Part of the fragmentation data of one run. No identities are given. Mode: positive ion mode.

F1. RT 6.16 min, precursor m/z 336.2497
97.0656 36
194.1128 17
208.1303 52
336.2450 999

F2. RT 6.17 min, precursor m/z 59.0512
42.0141 127
43.0208 999
53.0052 43
59.0525 41

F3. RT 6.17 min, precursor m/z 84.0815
41.0423 251
41.9106 44
42.0376 999
43.0567 148
57.9360 71
67.9908 41

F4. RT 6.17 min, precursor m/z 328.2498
79.0572 595
81.0721 271
83.0874 458
92.0616 450
95.0856 294
98.9836 632
105.0730 274
107.0854 413
248.2082 316
275.1969 999

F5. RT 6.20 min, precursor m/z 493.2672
105.0690 264
107.0485 352
108.0527 238
133.0645 552
145.0668 301
163.0753 999
164.0814 257
326.1463 413
352.1353 236
458.2014 254

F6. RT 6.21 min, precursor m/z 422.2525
105.0710 302
107.0500 999
121.0650 186
133.0667 947
147.0794 230
149.0237 206
181.0860 255
183.0569 228
225.0738 253
238.0883 390

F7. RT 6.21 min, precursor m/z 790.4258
201.1154 30
279.2344 142
365.2085 41
373.1877 185
497.2094 189
773.3562 118
773.3895 999
773.4195 469
790.4191 238

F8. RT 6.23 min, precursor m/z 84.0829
41.0420 408
42.0367 999
43.0569 137
57.9368 32

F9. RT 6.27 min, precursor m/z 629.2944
69.0341 131
155.0684 393
241.1033 175
316.2180 999
317.2212 421
334.2394 309
336.2526 825
336.2825 83
588.2833 328
629.2863 396

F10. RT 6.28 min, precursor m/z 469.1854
93.0706 58
119.0853 65
121.0987 44
135.0784 69
161.0621 151
171.0838 39
217.0894 262
217.1676 88
393.1330 999
451.1662 42

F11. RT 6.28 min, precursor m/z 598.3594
287.1561 45
485.2858 78
557.2955 105
557.3317 999
575.3161 63
598.3542 108

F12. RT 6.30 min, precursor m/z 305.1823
56.9659 32
58.0676 156
59.0724 33
65.0402 33
91.0554 999
92.0589 478
93.0718 30
212.2372 271
213.2419 413
224.1552 39

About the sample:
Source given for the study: unidentified soil organisms
Acquired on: TripleTOF 5600
Sample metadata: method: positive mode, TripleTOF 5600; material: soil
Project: Nitrogen deposition soil samples
Repository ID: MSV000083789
